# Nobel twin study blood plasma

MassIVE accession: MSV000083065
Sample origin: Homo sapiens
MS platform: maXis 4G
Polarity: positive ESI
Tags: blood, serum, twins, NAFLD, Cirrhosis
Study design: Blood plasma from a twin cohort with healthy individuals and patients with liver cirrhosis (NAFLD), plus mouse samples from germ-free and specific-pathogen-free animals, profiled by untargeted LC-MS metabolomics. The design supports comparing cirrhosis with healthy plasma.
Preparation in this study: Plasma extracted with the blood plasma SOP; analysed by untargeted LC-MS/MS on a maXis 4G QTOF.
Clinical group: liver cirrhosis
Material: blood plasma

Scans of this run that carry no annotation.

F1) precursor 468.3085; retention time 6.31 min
468.3103   51.5
466.2800   3.5
187.1070   2.3
185.0763   5.2
184.0731   100.0
184.0256   2.0
180.1010   2.2
179.1115   2.9
163.1493   2.0
139.0784   2.0
89.0613   2.1

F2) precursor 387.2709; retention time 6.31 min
387.2733   100.0
385.4409   8.0
385.2651   7.5
385.1581   8.5
380.2339   13.3
367.2382   10.7
367.1982   7.7
352.9099   7.2
349.1044   8.5
344.1177   9.6
331.1866   5.6
323.0013   10.4
321.1711   10.4
320.8308   7.5
320.0449   7.2
306.2922   6.1
299.7122   7.7
299.1523   9.9
275.1279   9.1
261.1926   7.5
260.9881   9.1
260.9465   7.2
223.1735   13.3
219.0054   11.2
213.1707   12.8
213.0706   6.4
209.0209   7.7
208.1661   9.9
206.0423   10.1
193.0175   9.1
150.0176   7.7
145.0683   13.6
140.0697   9.9
137.0935   10.1
95.0832   8.0
93.0697   11.2

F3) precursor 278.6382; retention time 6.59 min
271.0720   12.4
261.1032   11.9
240.1008   39.4
240.0319   28.0
231.1038   25.4
211.0910   19.7
210.9686   34.7
209.0403   16.1
208.0092   20.7
204.9852   14.0
204.0930   10.9
203.0412   18.1
198.9641   22.3
197.8772   10.9
195.0648   9.8
193.1831   21.2
192.9523   16.1
190.9625   16.1
184.0742   100.0
180.9496   19.2
162.9471   51.8
158.9234   14.5
136.9253   17.1
133.0971   19.7
124.9975   22.8
118.9208   23.8
112.9904   24.9
106.1089   15.5
104.1043   15.0
102.9259   9.8
86.0955   57.5

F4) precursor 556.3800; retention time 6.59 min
554.8384   66.3
554.6598   37.9
553.8916   69.5
538.5162   53.7
520.9601   55.8
498.2104   45.3
472.3128   37.9
453.9480   45.3
437.2048   39.0
426.1408   36.8
405.2433   37.9
389.2754   39.0
364.0204   45.3
359.1939   57.9
333.6913   45.3
329.1690   50.5
327.1816   50.5
314.0638   39.0
311.2499   70.5
299.3437   56.9
263.0330   51.6
238.1402   58.9
230.1547   40.0
191.1300   87.4
183.1289   48.4
172.1006   57.9
171.1189   41.1
163.0768   36.8
161.1198   36.8
148.1083   53.7
147.1067   81.0
138.0952   44.2
103.0798   100.0
89.0597   70.5
89.0463   37.9
87.0591   39.0

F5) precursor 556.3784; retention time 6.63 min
554.8271   26.2
554.3013   17.6
553.8209   20.8
542.3210   16.3
536.0694   17.6
524.3190   35.3
519.4740   20.8
495.1902   20.4
477.1641   33.0
436.2723   16.3
388.3434   19.9
381.2500   15.8
341.1863   35.7
325.2155   19.4
295.2017   20.8
282.1344   26.2
264.1889   23.1
250.2475   15.8
250.1745   15.8
247.1740   18.1
244.0234   19.4
223.1424   23.1
222.9463   20.4
220.1089   20.8
215.1705   16.7
212.1507   19.4
201.1330   22.6
184.0742   18.1
147.0965   38.0
146.9841   24.0
133.0832   23.5
131.1075   21.7
119.9588   16.3
104.1054   100.0
103.0742   55.2
89.0612   31.7

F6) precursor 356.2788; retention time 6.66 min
356.2816   100.0
339.2371   4.9
336.2549   2.7
333.0319   3.0
322.1817   3.0
310.2773   18.8
299.9214   2.3
299.0393   2.7
293.9462   2.8
270.8252   2.7
259.2341   3.2
239.1106   2.9
227.1685   2.7
217.9995   2.9
203.1759   3.1
184.0733   3.1
183.0982   3.0
176.0043   4.2
173.0370   2.8
171.0998   2.7
165.0673   3.4
164.9209   3.1
162.1342   3.4
159.1129   2.6
151.0695   3.4
142.0825   8.3
137.1289   2.7
129.8776   2.4
129.1009   3.4
128.0691   60.2
115.0417   2.4
100.0767   3.2
97.0684   2.1
91.8636   3.0
84.0790   2.6
81.0702   2.3

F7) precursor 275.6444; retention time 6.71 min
270.9509   24.6
257.0048   28.4
256.0103   45.5
255.0154   21.6
254.0123   38.8
251.0918   33.6
240.9574   20.9
240.0996   100.0
233.1384   29.9
229.9936   49.2
219.2076   25.4
216.9585   21.6
206.9236   21.6
196.9300   51.5
184.0716   82.9
181.0281   50.0
149.0258   31.4
149.0028   20.9
140.9578   20.9
137.1306   25.4
132.0344   25.4
124.9951   31.4
121.1017   21.6
97.1045   39.6
95.0882   31.4
86.0964   36.6
86.0802   34.3

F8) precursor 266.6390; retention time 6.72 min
265.0635   19.3
258.1370   17.8
247.1652   18.8
240.0943   41.3
224.1018   17.4
216.9681   17.4
210.9694   35.7
200.1532   18.8
191.0614   20.7
186.0819   19.3
184.0739   100.0
178.0501   23.0
163.0132   37.1
162.9430   21.6
158.0350   37.1
154.9418   19.7
136.9287   30.1
135.9260   18.3
130.9997   59.1
125.0015   24.4
118.9205   21.6
112.9761   23.5
104.1037   58.2
93.0664   19.7
86.0963   20.7

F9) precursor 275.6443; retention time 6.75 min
274.1216   43.1
257.8756   68.9
249.1910   44.8
241.0981   58.6
238.0048   53.4
221.1238   37.9
220.0636   89.6
206.9156   31.0
196.9376   55.1
191.0838   60.3
184.0747   48.3
183.1071   44.8
180.9075   53.4
179.0916   56.9
163.0110   31.0
154.9983   79.3
135.1148   41.4
123.0112   50.0
113.9610   67.2
104.1045   100.0
99.0820   36.2
84.0518   60.3
80.9465   36.2

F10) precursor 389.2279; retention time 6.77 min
389.2322   100.0
387.2191   15.7
367.1849   4.9
353.1605   4.6
349.1920   4.3
347.2920   4.9
347.1758   5.6
334.2545   5.0
329.1744   4.6
313.2159   5.6
290.2182   4.7
271.1250   4.3
271.0895   5.5
265.0565   4.0
264.8694   4.3
261.0771   4.0
250.0930   5.0
249.2059   6.8
247.0930   3.8
230.0266   5.2
226.9672   3.8
190.0257   5.6
175.0715   4.3
161.0587   9.6
155.0858   4.6
155.0707   6.1
153.0680   4.7
150.0497   4.3
149.1400   4.0
149.0974   8.9
135.0838   5.3
130.8970   6.8
127.1129   8.3
123.0795   4.0
100.0479   5.0
79.0551   6.5

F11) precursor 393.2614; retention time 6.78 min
393.2604   100.0
391.2405   12.2
391.1808   5.8
389.0679   3.5
388.9767   4.1
387.6807   2.7
380.7732   9.3
376.1876   7.4
359.2560   14.4
359.1808   4.3
358.8500   4.3
357.7740   7.0
357.2001   5.2
355.1920   4.9
349.1679   5.8
331.2251   5.0
317.1936   4.9
296.2887   8.0
287.9930   10.9
276.1194   4.9
267.1205   5.6
261.1833   4.3
260.7943   7.0
241.0652   3.9
235.1492   4.7
234.9332   4.9
227.0964   4.7
218.9005   8.5
211.0627   5.8
184.0706   6.6
156.0739   4.7
155.9760   8.7
149.1345   6.6
145.0977   4.7
111.0723   4.5
110.0630   6.6

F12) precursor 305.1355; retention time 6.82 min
305.1373   100.0
303.2235   1.3
303.0951   2.5
302.3073   4.4
285.2128   2.3
285.1199   2.8
267.1957   2.8
262.9146   3.1
258.0992   4.3
257.2308   3.8
245.9398   3.4
234.9205   4.0
204.0186   5.3
202.1096   5.0
188.0991   3.2
185.1350   3.1
183.1761   6.1
142.9396   3.9
125.9937   4.7
110.1043   3.7

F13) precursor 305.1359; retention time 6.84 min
305.1322   100.0
303.2198   6.5
303.1892   7.1
303.0552   4.6
286.1320   7.4
275.0393   6.8
256.0988   10.2
249.9637   9.6
245.0856   10.5
235.1806   3.7
235.1136   18.5
218.8634   10.5
217.0707   13.6
194.9463   8.3
190.9115   10.2
190.0798   11.1
187.0265   10.8
186.8261   3.7
184.0636   9.6
163.0713   10.2
142.0115   12.3
113.0604   11.7
95.0852   10.5

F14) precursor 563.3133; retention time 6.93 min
563.3167   18.3
508.2505   4.6
507.2487   23.3
479.1877   2.1
383.2570   5.1
361.2755   6.7
240.0941   2.8
184.0731   100.0
146.9811   38.6
124.9986   12.9
119.0836   3.0
104.1048   5.8
86.0946   8.5

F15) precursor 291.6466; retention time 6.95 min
273.1362   9.9
261.9308   7.7
259.1183   7.7
257.1805   6.7
255.1286   8.8
253.0804   7.2
250.1864   8.8
249.1875   16.4
241.1015   24.5
240.0993   100.0
231.0984   6.7
219.1369   7.2
192.9576   11.2
184.0729   85.2
181.0219   17.7
178.0314   6.7
166.0620   11.9
166.0209   9.4
162.9472   16.9
159.0441   8.1
148.0341   7.7
139.0337   16.8
136.9333   8.8
135.9199   8.8
130.9998   11.0
124.9990   83.6
118.9155   9.7
113.9966   6.7
112.9899   23.8
112.0131   9.0
110.9743   7.4
106.0005   7.2
104.1075   36.9
93.0675   13.2
86.0953   31.9
81.0661   8.3

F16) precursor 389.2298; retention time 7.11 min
389.2308   100.0
387.2140   8.4
369.1998   3.8
368.1343   3.0
367.1916   2.3
355.2483   2.7
345.2120   2.3
342.1503   1.8
339.2224   2.0
314.9358   3.0
305.8534   2.0
303.1543   4.2
302.0723   2.7
291.8605   4.2
277.1427   2.8
265.1110   3.0
240.1067   2.4
225.0426   2.6
224.1058   3.5
223.0611   2.7
220.2175   3.0
219.1065   2.2
209.0894   3.1
195.0717   3.3
188.8717   2.7
184.0719   6.8
181.1042   2.1
171.0698   3.8
163.0146   3.8
151.9379   2.6
143.0883   3.6
124.9983   5.9
109.1035   2.3
107.0859   3.6
107.0694   3.4
85.0660   2.9

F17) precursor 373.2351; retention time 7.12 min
373.2346   100.0
371.2014   7.4
357.0897   2.8
355.2428   3.9
353.2809   4.0
342.7260   4.2
341.6818   4.4
338.1331   2.7
331.2144   5.5
327.0352   3.9
326.3205   3.3
295.2667   2.5
285.2269   3.5
281.2512   2.5
277.1543   6.2
261.1703   2.7
249.1246   3.1
245.9177   3.0
242.0757   2.8
240.0976   3.5
213.1680   2.5
207.1060   4.6
193.9684   4.1
191.1043   3.9
184.0742   4.6
183.1692   3.4
181.0985   2.7
159.0975   4.2
159.0298   3.0
149.0973   4.0
141.0932   3.9
129.0684   3.4
127.0744   3.2
121.1039   5.0
107.0805   5.0
97.0611   4.5

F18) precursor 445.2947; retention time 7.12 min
445.2961   54.1
443.7736   19.8
433.7165   16.0
427.7433   17.9
419.2924   12.5
404.2698   14.8
391.2527   13.2
354.1650   14.8
339.2674   17.1
303.1767   12.5
299.1891   14.0
293.2565   14.8
291.0689   15.6
284.2522   23.0
272.2085   40.1
271.2064   100.0
254.1984   43.6
253.1951   38.5
244.2135   14.0
225.1653   12.5
219.1349   16.0
184.0740   26.5
180.9572   31.1
177.1259   16.7
170.0718   14.0
165.1015   16.0
161.1328   12.5
143.0860   12.8
129.0762   17.9
122.1043   17.9
110.1066   15.6
107.0830   24.9
104.1035   13.6
101.0550   17.1
86.0947   19.1
80.0599   25.3

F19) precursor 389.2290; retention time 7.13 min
389.2318   100.0
387.2242   35.8
386.7765   6.9
377.1898   15.9
371.2586   6.9
357.0749   10.2
351.1689   16.3
345.2163   26.0
344.1794   14.2
343.2639   8.1
337.6808   18.3
327.1924   11.4
313.1667   8.1
312.1714   13.0
297.1620   22.4
296.0677   12.2
291.2256   11.4
280.0084   22.8
277.1539   14.6
242.0624   7.3
241.1503   4.5
240.0975   10.6
209.0868   15.9
198.0461   12.2
188.1609   11.0
184.0728   37.4
169.0867   14.2
135.1188   19.5
119.0833   12.2
112.9903   13.0
105.0721   12.6
104.1076   19.5
79.0529   20.7

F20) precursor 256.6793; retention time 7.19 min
255.1359   28.2
255.1064   12.5
253.1432   25.9
248.1768   57.3
238.1538   15.3
230.0920   37.3
224.1241   18.0
221.2208   13.7
216.9784   14.1
208.1119   18.8
206.9210   12.5
199.1580   14.5
196.1486   13.7
192.1287   16.1
186.1062   25.9
171.0222   25.1
153.0475   32.9
153.0099   32.5
141.0557   14.9
129.0446   13.3
129.0283   13.7
128.0420   12.2
127.0303   100.0
121.1055   14.5
116.9654   17.7
111.0494   12.2
109.0620   13.7
98.1061   17.7
84.0861   14.5

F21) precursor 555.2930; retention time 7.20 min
553.3366   53.3
552.3371   55.3
545.8552   19.6
538.2875   48.8
537.2946   45.7
515.2581   28.1
509.3345   25.1
401.2066   21.1
393.2437   30.7
390.2576   24.6
375.2372   21.6
355.1617   22.6
351.1765   26.1
335.1758   24.6
317.0657   30.2
315.2664   24.6
314.2750   30.7
313.2742   80.4
305.9988   21.6
258.1770   18.6
250.2037   19.6
244.1628   21.1
201.1492   27.1
184.0735   26.6
178.9690   22.6
155.0107   100.0
139.1509   21.1
133.0951   29.6
131.0706   19.6
118.9192   21.1
117.0871   22.1
103.0741   29.2
102.0610   19.1
89.0656   19.1
83.0854   19.6
83.0507   22.1

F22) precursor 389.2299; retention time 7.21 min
389.2319   100.0
387.2067   7.2
382.2252   3.1
369.1879   5.9
363.2337   2.7
345.2150   2.7
341.2004   2.4
333.1755   2.5
331.1543   2.0
293.3001   2.3
289.0937   3.2
288.0945   2.4
284.1525   3.3
261.1118   2.3
240.1017   3.8
235.1591   2.9
221.0720   2.2
219.2027   2.1
202.0479   1.9
199.0536   2.7
188.1510   2.4
184.0649   2.1
181.0825   1.9
181.0251   2.0
179.0714   4.1
169.0968   2.4
167.0541   2.4
162.0326   2.9
159.0794   2.9
155.0858   2.7
152.0802   2.1
151.0496   2.1
147.1135   2.1
120.9813   3.5
85.1016   2.7
85.0254   2.7

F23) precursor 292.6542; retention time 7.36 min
254.1096   12.0
246.9897   5.5
240.1008   26.7
236.9844   10.2
228.9755   16.3
226.0083   5.3
210.9689   9.2
198.9696   12.6
196.9504   4.4
192.9579   8.7
190.9600   4.7
184.0730   100.0
181.0240   7.4
180.9580   29.8
172.9549   9.6
163.0110   6.7
162.9460   21.9
154.9382   16.4
139.0304   11.6
136.9289   6.5
136.1205   4.7
135.9228   6.6
131.0010   21.4
124.9996   26.0
118.9199   16.9
112.9916   34.1
107.0839   9.1
104.1054   34.4
93.0685   9.9
86.0970   20.3

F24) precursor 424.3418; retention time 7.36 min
424.3432   100.0
422.7682   0.7
422.2992   0.9
401.1594   0.7
373.1982   1.0
368.2055   0.6
367.1910   0.9
365.2746   1.2
344.7892   0.6
318.0962   0.7
284.1511   0.7
281.1665   0.6
275.1119   0.7
265.2487   0.7
262.1823   0.7
245.2220   1.7
241.1361   0.7
220.1724   0.6
175.1471   1.3
153.1237   1.1
151.1519   0.7
149.1299   0.6
144.1023   1.0
139.1470   0.7
135.1198   1.3
134.1045   0.9
133.0998   0.6
125.0951   0.8
123.1158   2.5
123.0760   0.7
119.0860   1.2
112.9663   0.8
86.0321   1.9
85.0271   21.1
83.0858   1.0
81.0674   2.5

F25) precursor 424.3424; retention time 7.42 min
424.3443   100.0
422.2629   8.8
416.3092   9.2
382.1839   9.2
367.2019   6.3
347.2867   5.2
345.2119   7.7
343.2025   5.4
339.1993   7.5
326.2708   6.7
317.1439   7.7
316.8431   5.0
309.1394   10.4
305.2208   9.4
302.8625   4.8
283.7325   5.0
283.1669   6.9
278.2572   5.6
277.1577   8.3
250.9452   6.7
248.9198   6.5
240.0945   5.2
229.0658   5.8
227.2054   9.2
220.8518   6.3
202.1062   6.1
173.0132   5.8
163.1469   4.6
163.1272   7.5
163.0140   6.1
151.0979   11.5
151.0757   5.8
135.1176   5.8
112.0116   6.1
101.0580   10.6
85.0271   38.4

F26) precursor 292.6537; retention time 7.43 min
263.1472   26.2
262.1011   28.3
254.1205   17.9
252.9709   23.4
252.9524   18.6
248.1261   16.6
236.9801   25.5
233.2289   17.2
217.1514   22.8
213.9545   23.4
210.9644   40.0
209.0797   15.2
205.0780   18.6
203.1771   16.6
202.0448   21.4
198.8615   19.3
193.0193   21.4
189.0895   16.6
184.0702   80.0
181.9558   17.2
172.9494   31.0
172.0865   18.6
160.0901   20.7
136.9303   100.0
124.9977   25.5
115.9155   22.1
114.9820   15.9
112.9909   25.5
108.9566   15.9
104.1045   29.0
99.0798   33.1
94.0715   20.0
93.0656   22.8
83.0858   18.6
81.0683   27.6
79.0525   30.3

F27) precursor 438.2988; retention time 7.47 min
438.2999   100.0
422.3029   2.7
421.2909   3.1
420.2935   9.9
418.2822   2.5
402.3099   2.5
401.3260   2.8
397.2761   4.8
396.2620   3.4
395.2565   5.5
379.2682   2.5
365.2562   3.2
365.0052   2.9
364.2496   2.5
358.8230   2.5
341.3802   2.5
326.6823   2.5
285.2982   3.5
284.2974   22.2
267.2903   19.8
266.2855   84.6
249.7992   2.7
247.0864   3.1
198.0531   8.0
184.0741   2.5
173.0969   2.7
156.0116   2.7
155.0113   7.7
154.9409   3.4
148.1229   2.5
142.0269   7.8
135.1120   3.8
93.0705   2.5
91.0510   2.8
85.0818   2.6
83.0798   2.7

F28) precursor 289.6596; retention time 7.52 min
287.1526   20.0
279.1666   22.9
277.1443   18.1
274.0369   22.9
270.9682   19.5
256.0265   33.8
254.0031   18.1
244.1664   25.2
240.0977   100.0
214.9359   36.2
208.0526   20.0
203.8467   18.6
196.9280   36.2
195.9489   17.6
195.1060   19.0
184.0709   54.3
181.9294   21.9
171.0109   21.9
167.0445   29.1
153.1343   25.2
133.0990   20.9
122.9155   19.0
121.0994   17.1
104.1036   18.6
99.9756   18.6
97.0981   31.9
83.0839   25.2
82.0730   22.9
81.0698   31.0
79.9407   27.6

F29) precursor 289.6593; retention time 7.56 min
288.0027   18.4
280.0780   23.2
272.9854   31.1
267.8376   14.3
259.0927   27.6
255.9993   40.6
252.9506   27.0
240.9535   20.8
240.0961   100.0
237.9914   78.2
237.0572   12.3
235.0346   15.4
219.0493   19.1
214.9390   36.2
206.9258   13.6
198.9607   17.4
196.9258   32.1
195.9852   12.3
192.9179   12.6
186.0429   15.7
184.0723   51.5
181.0258   19.8
158.0373   29.7
154.9385   11.9
135.9231   14.0
125.0004   25.9
122.9722   12.3
121.1005   22.9
118.9204   14.7
112.9915   16.0
110.9465   11.9
104.1075   24.9
95.0838   12.3

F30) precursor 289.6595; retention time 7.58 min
279.2859   30.9
271.1379   29.1
266.2568   43.6
265.2499   28.2
258.0076   28.2
256.0208   56.3
255.9998   58.2
243.9930   33.6
240.0974   100.0
239.0686   29.1
226.9409   38.2
220.0110   28.2
214.9408   42.7
206.9494   27.3
199.0699   44.5
196.9281   96.3
186.0734   28.2
184.0755   43.6
180.9318   37.3
174.0320   28.2
167.0195   40.9
163.1099   31.8
161.0798   33.6
159.1535   40.0
155.0719   40.9
155.0396   30.9
146.9731   32.7
135.9236   32.7
134.8956   36.4
127.0037   30.9
112.0103   42.7
107.0864   38.2
97.1004   30.0
93.0692   43.6
86.0948   27.3
84.0891   44.5

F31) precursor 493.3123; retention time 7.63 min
493.3134   74.9
491.3397   4.6
491.3000   2.8
491.1737   2.7
490.9694   2.9
490.3231   4.4
490.2584   2.6
483.2637   2.8
478.3324   4.9
453.2072   3.3
436.2574   3.0
425.8009   2.7
318.1725   3.3
304.8747   2.8
299.1364   2.6
298.1451   2.8
293.1646   2.6
287.2289   2.6
283.2606   2.6
273.9744   2.6
258.1143   2.8
205.1423   5.3
204.1097   3.5
191.1293   2.8
185.0814   2.6
184.0716   100.0
171.0617   4.3
166.0634   2.9
140.0713   2.8
125.0565   3.0
124.9998   9.8
104.1061   32.5
103.0735   3.0
99.9860   2.7
84.0804   2.5
81.0706   2.9

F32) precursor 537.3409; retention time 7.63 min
537.3387   100.0
535.3276   12.9
534.3919   5.4
534.3220   6.5
520.2706   5.4
517.3747   6.1
475.2601   8.3
473.2645   5.8
433.6901   6.1
419.3159   6.5
409.1991   6.2
407.7007   9.5
404.2365   7.2
401.2959   6.7
389.2144   7.3
385.2745   5.9
385.2406   5.9
383.2803   10.0
365.1258   5.6
363.9094   5.6
361.2706   5.9
254.1972   5.4
249.1723   6.1
216.0746   5.8
215.1374   10.3
208.0953   5.8
205.1580   5.2
200.0600   6.1
184.0762   9.8
143.1059   8.1
117.0875   5.1
103.0755   11.6
99.0885   5.1
97.1000   5.5
89.0598   5.2
87.0569   5.4

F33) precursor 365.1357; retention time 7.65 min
365.1349   100.0
363.2339   4.6
345.1342   1.9
344.7555   1.4
339.8749   3.8
329.2441   1.5
328.2305   1.4
327.1890   1.6
327.0134   2.4
325.1600   1.3
318.1563   1.8
317.2714   1.5
305.2414   2.4
284.8920   1.6
284.2793   1.5
280.8880   1.6
280.1434   2.1
277.0746   1.7
243.0984   2.1
242.2173   2.3
242.1590   1.4
241.2112   2.9
237.1115   1.9
215.0690   2.2
195.1296   3.4
193.0694   2.3
191.1104   1.4
185.0485   2.3
184.0726   3.6
183.0489   2.2
154.1241   2.6
138.0462   2.2
121.0986   2.3
105.0753   2.2
105.0021   2.4
101.0579   2.1

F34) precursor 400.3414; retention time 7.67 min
400.3431   100.0
398.3156   1.3
398.2373   1.6
383.3202   0.9
383.2835   0.8
380.2278   0.8
370.0631   0.8
365.2268   0.6
348.3153   0.8
343.1810   0.8
341.2690   4.7
341.2102   0.7
341.1817   0.8
313.0628   0.6
307.7461   0.7
299.1623   7.2
281.1078   0.6
264.2664   0.7
263.9158   0.7
261.1801   0.6
246.8046   0.6
199.0708   4.1
189.1577   0.8
179.0975   0.9
163.1217   0.6
162.9498   0.7
159.1141   0.8
148.0496   0.7
144.1044   0.8
143.0916   0.7
125.1270   0.6
86.0953   0.8
86.0319   1.5
85.0282   20.8
81.0679   0.6
80.8920   0.9

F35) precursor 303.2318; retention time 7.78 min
303.2312   100.0
301.2179   5.3
294.1348   6.5
285.2161   7.7
284.2538   5.4
283.1574   5.6
274.3412   5.4
267.1981   9.0
247.1743   7.5
233.1500   6.8
215.1406   10.4
208.8281   7.2
194.8638   6.3
189.1708   6.9
185.1337   7.8
184.0751   11.3
183.1149   11.4
181.0497   6.3
175.1474   11.0
174.1010   6.3
171.0903   6.3
171.0127   5.3
163.1503   6.0
159.0825   15.6
157.0986   11.0
157.0157   7.8
155.0816   7.2
151.0711   5.3
135.1184   8.1
133.0995   6.2
117.0708   5.1
105.0737   9.2
104.1062   8.4
93.0690   8.3
91.0516   8.6
81.0657   5.7

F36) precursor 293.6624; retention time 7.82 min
289.1512   31.1
278.1988   30.0
277.2260   35.6
273.1874   57.8
258.0441   47.8
256.1079   36.7
254.9563   28.9
252.2657   28.9
246.9167   36.7
243.0490   57.8
240.1103   92.3
237.1113   53.4
198.9630   51.1
195.0729   52.2
184.0724   31.1
181.0251   32.2
162.9464   81.1
154.9452   32.2
149.0268   47.8
147.1145   28.9
136.9288   40.0
130.9979   98.9
124.9971   100.0
123.1174   66.7
119.0871   50.0
109.1029   36.7
104.1076   34.4
86.0963   58.9
82.0717   40.0

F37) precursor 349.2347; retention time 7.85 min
349.2369   100.0
347.2199   16.3
347.1901   7.6
345.1711   8.1
333.2759   9.8
331.2575   7.3
315.1858   9.2
308.2552   7.0
301.2109   8.7
300.2044   4.6
296.9773   7.3
293.1672   6.8
292.1412   9.2
290.8861   7.6
290.2576   10.8
284.8917   5.7
269.1287   8.7
266.2039   9.2
266.0725   8.7
242.1848   10.6
240.0276   8.7
236.2446   7.3
203.1774   5.4
202.1018   6.0
197.1172   7.0
196.1168   7.9
181.1048   6.2
179.8010   11.9
167.9502   4.9
167.0897   8.1
167.0350   8.9
159.0721   9.5
131.0881   5.7
124.9995   5.7
123.1156   7.3
111.0844   10.3

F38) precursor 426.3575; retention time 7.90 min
426.3588   100.0
411.3314   0.9
403.6558   0.8
399.7997   0.5
398.2497   0.7
383.3783   0.8
375.8309   0.6
367.2784   2.1
366.0109   0.6
355.1115   0.6
343.1938   2.3
327.2182   0.7
305.2857   0.5
283.1930   0.9
275.0810   0.6
273.8734   0.5
265.2592   1.9
247.2407   1.0
241.1427   0.8
205.1990   0.8
197.1353   0.7
196.0574   0.9
195.1750   0.6
184.0730   1.0
149.1351   0.5
144.0979   1.0
144.0727   0.5
121.0976   1.5
107.0881   1.1
97.0989   0.9
95.0897   0.8
93.0676   1.6
86.0318   0.9
85.0269   22.7
83.0845   0.8
81.0695   2.0

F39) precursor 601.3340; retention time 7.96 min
599.3871   14.3
598.8900   5.0
598.5775   4.6
598.3837   51.2
581.3795   3.8
556.9913   3.6
528.4023   3.8
452.7058   3.3
431.2534   3.5
421.2892   3.3
384.1975   3.8
343.3047   5.1
342.3086   32.8
341.3057   100.0
341.2560   5.2
318.1595   3.1
314.1575   10.4
313.1543   86.4
299.1407   6.1
285.1625   5.9
268.2765   3.6
243.1221   3.9
241.1344   3.9
190.1362   3.6
185.0719   4.0
184.0728   47.5
174.0957   3.7
133.0843   6.3
125.0000   3.2
117.0928   3.5
105.1120   3.5
104.1077   20.9
103.0753   3.1
95.0841   5.1
89.0594   4.5
80.9915   4.2

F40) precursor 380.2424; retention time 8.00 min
380.2420   100.0
378.0984   11.3
369.7652   16.0
365.2907   17.1
365.1724   9.3
363.3227   8.2
357.7108   10.9
356.8908   12.4
354.1227   13.2
353.2029   12.1
341.1213   11.7
336.1717   17.9
333.1920   20.2
320.2307   13.2
319.2493   13.2
309.6993   9.0
295.1498   12.4
291.2096   14.0
290.0078   12.4
283.2327   12.1
281.0961   8.2
270.9994   12.1
268.1278   12.4
211.9367   12.4
184.0764   9.7
170.0483   11.3
169.1056   11.7
163.1159   15.2
133.0871   11.7
121.1002   12.1
